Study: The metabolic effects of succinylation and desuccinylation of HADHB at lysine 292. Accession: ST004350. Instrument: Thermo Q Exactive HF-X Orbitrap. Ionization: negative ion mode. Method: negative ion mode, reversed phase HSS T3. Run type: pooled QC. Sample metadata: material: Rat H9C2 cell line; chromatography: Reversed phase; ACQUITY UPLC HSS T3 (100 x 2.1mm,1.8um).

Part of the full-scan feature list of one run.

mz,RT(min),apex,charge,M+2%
203.073,5.19,4.9e5,-,-
273.171,5.20,8.7e5,-,-
302.132,5.20,8.0e5,-,-
342.100,5.20,6.1e5,-,-
606.075,5.20,5.1e5,-,-
297.443,5.20,4.8e5,-,-
119.049,5.20,4.6e5,-,-
283.154,5.21,1.5e6,-,-
590.199,5.21,8.3e5,-,-
317.159,5.21,5.8e5,-,-
283.116,5.21,5.0e5,-,-
201.148,5.23,3.0e6,-,-
255.068,5.23,4.6e5,-,-
401.086,5.24,4.5e6,1,-
450.172,5.24,3.2e6,-,-
271.118,5.24,1.0e6,-,-
335.177,5.24,5.5e5,-,-
96.976,5.24,5.2e5,-,-
723.514,5.24,4.9e5,-,-
227.129,5.25,4.1e6,1,-
219.066,5.25,8.7e5,-,-
509.290,5.25,4.8e5,-,-
168.029,5.26,6.8e5,-,-
115.919,5.26,6.2e5,-,-
157.012,5.26,5.4e5,-,-
410.163,5.26,5.0e5,-,-
329.232,5.28,2.8e6,1,-
224.028,5.28,2.4e6,-,-
165.054,5.28,1.6e6,-,-
255.055,5.28,1.6e6,-,-
225.025,5.28,1.3e6,-,-
292.159,5.28,1.3e6,-,-
183.138,5.28,7.7e5,-,-
241.038,5.28,6.7e5,-,-
184.105,5.28,4.6e5,-,-
267.160,5.29,2.2e6,-,-
210.930,5.29,9.7e5,-,-
241.108,5.29,8.8e5,-,-
166.086,5.29,7.4e5,-,-
290.124,5.29,5.7e5,-,-
124.006,5.29,5.3e5,-,-
174.886,5.29,4.7e5,-,-
290.196,5.30,1.4e6,-,-
344.189,5.30,9.5e5,-,-
207.066,5.30,8.7e5,-,-
378.992,5.30,8.4e5,-,-
231.063,5.31,3.9e6,1,-
197.808,5.31,2.6e6,-,-
338.178,5.31,2.5e6,1,-
171.979,5.31,2.5e6,-,-
199.804,5.31,1.4e6,-,-
173.977,5.31,8.3e5,-,-
207.019,5.31,7.7e5,-,-
88.987,5.31,5.1e5,-,-
151.050,5.31,5.0e5,-,-
96.008,5.31,4.6e5,-,-
191.106,5.31,4.4e5,-,-
195.810,5.33,2.0e6,-,-
301.004,5.33,1.7e6,1,-
267.123,5.33,1.2e6,-,-
336.982,5.33,8.7e5,-,-
113.054,5.33,5.5e5,-,-
180.058,5.33,4.4e5,-,-
548.205,5.34,1.4e6,-,-
251.094,5.34,1.2e6,-,-
159.044,5.34,6.4e5,-,-
289.009,5.34,6.0e5,-,-
269.033,5.34,6.0e5,-,-
327.113,5.34,5.0e5,-,-
152.002,5.34,4.7e5,-,-
187.133,5.35,3.8e6,1,-
245.079,5.35,1.9e6,-,-
345.047,5.35,1.6e6,-,-
127.112,5.35,8.3e5,-,-
299.185,5.35,5.9e5,-,-
193.087,5.35,5.6e5,-,-
522.196,5.36,6.1e6,1,-
265.109,5.36,1.3e6,-,-
247.097,5.36,1.2e6,-,-
326.141,5.36,1.1e6,-,-
160.956,5.36,6.8e5,-,-
119.085,5.36,5.3e5,-,-
687.547,5.36,4.6e5,-,-
223.097,5.36,4.5e5,-,-
207.139,5.38,3.1e6,1,-
239.128,5.38,2.4e6,-,-
218.961,5.38,8.6e5,-,-
215.107,5.38,5.6e5,-,-
220.958,5.38,5.5e5,-,-
524.929,5.38,5.0e5,-,-
315.126,5.38,4.8e5,-,-
291.125,5.39,5.8e6,1,-
304.155,5.39,2.4e6,1,-
488.243,5.39,1.8e6,1,-
261.113,5.39,1.6e6,-,-
179.070,5.39,1.3e6,-,-
254.176,5.39,1.2e6,-,-
235.145,5.39,1.2e6,-,-
131.090,5.39,9.3e5,-,-
297.170,5.39,8.3e5,-,-
217.144,5.39,7.8e5,-,-
233.118,5.39,6.9e5,-,-
195.138,5.39,6.6e5,-,-
459.242,5.39,4.9e5,-,-
237.149,5.39,4.8e5,-,-
338.047,5.40,5.3e6,1,-
272.088,5.40,3.4e6,-,-
141.070,5.40,1.2e6,-,-
257.138,5.40,1.0e6,-,-
423.264,5.40,9.8e5,-,-
304.061,5.40,7.9e5,-,-
394.132,5.40,6.9e5,-,-
127.014,5.40,4.9e5,-,-
298.993,5.41,2.6e6,1,-
172.079,5.41,5.7e5,-,-
163.112,5.41,5.7e5,-,-
116.042,5.41,5.0e5,-,-
269.140,5.43,2.0e6,-,-
209.084,5.43,1.4e6,-,-
179.107,5.43,8.5e5,-,-
273.128,5.43,6.7e5,-,-
340.158,5.44,1.4e6,-,-
431.227,5.44,9.3e5,-,-
277.144,5.44,8.1e5,-,-
135.080,5.45,4.2e6,-,-
320.185,5.45,6.7e5,-,-
179.034,5.45,6.6e5,-,-
160.060,5.45,4.6e5,-,-
116.937,5.46,5.4e5,-,-
108.901,5.46,4.6e5,-,-
447.281,5.48,5.8e6,1,34
471.325,5.48,2.2e6,1,-
443.169,5.48,1.6e6,-,-
493.309,5.48,1.5e6,1,-
234.112,5.48,9.0e5,-,-
410.299,5.48,7.2e5,-,-
297.443,5.48,4.6e5,-,-
590.200,5.49,3.0e6,-,-
509.284,5.49,2.7e6,-,-
209.118,5.49,2.3e6,-,-
143.049,5.49,1.9e6,-,-
602.312,5.49,1.2e6,-,-
180.029,5.49,9.0e5,-,-
324.218,5.49,6.7e5,-,-
173.117,5.50,4.5e6,-,-
285.126,5.50,1.8e6,1,-
359.165,5.50,1.1e6,-,-
498.288,5.50,1.1e6,-,-
525.304,5.50,8.7e5,-,-
405.104,5.50,6.0e5,-,-
846.625,5.50,5.9e5,-,-
177.912,5.50,5.8e5,-,-
206.063,5.50,5.8e5,-,-
209.067,5.50,4.9e5,-,-
393.044,5.50,4.9e5,-,-
263.128,5.51,4.7e6,1,-
299.025,5.51,2.0e6,-,-
109.028,5.51,5.0e5,-,-
165.091,5.53,1.9e6,-,-
211.096,5.53,1.0e6,-,-
489.212,5.53,7.9e5,-,-
127.014,5.53,5.2e5,-,-
167.106,5.53,4.9e5,-,-
256.191,5.54,3.4e6,-,-
155.106,5.54,2.1e6,-,-
564.258,5.54,6.2e5,-,-
347.099,5.54,4.7e5,-,-
113.054,5.54,4.4e5,-,-
291.124,5.55,4.4e6,1,-
588.188,5.55,8.4e5,-,-
299.085,5.55,8.0e5,-,-
95.024,5.55,5.7e5,-,-
194.988,5.55,4.4e5,-,-
217.122,5.56,6.2e6,1,-
166.050,5.56,5.7e6,-,-
141.091,5.56,5.4e6,1,-
297.088,5.56,2.6e6,-,-
125.023,5.56,2.3e6,-,-
325.165,5.56,1.6e6,-,-
308.198,5.56,1.4e6,-,-
343.114,5.56,1.3e6,-,-
207.065,5.56,1.3e6,-,-
191.107,5.56,1.2e6,-,-
301.164,5.56,1.1e6,-,-
336.127,5.56,9.6e5,-,-
219.105,5.56,5.7e5,-,-
267.123,5.56,5.2e5,-,-
323.149,5.56,4.8e5,-,-
303.083,5.57,8.8e5,-,-
327.216,5.59,3.3e6,1,-
206.117,5.59,1.1e6,-,-
265.107,5.59,1.1e6,-,-
271.191,5.59,6.3e5,-,-
315.057,5.60,2.5e6,1,-
227.128,5.60,2.3e6,-,-
351.034,5.60,2.3e6,-,-
179.069,5.60,1.9e6,-,-
205.086,5.60,5.6e5,-,-
481.162,5.60,5.6e5,-,-
331.142,5.60,5.4e5,-,-
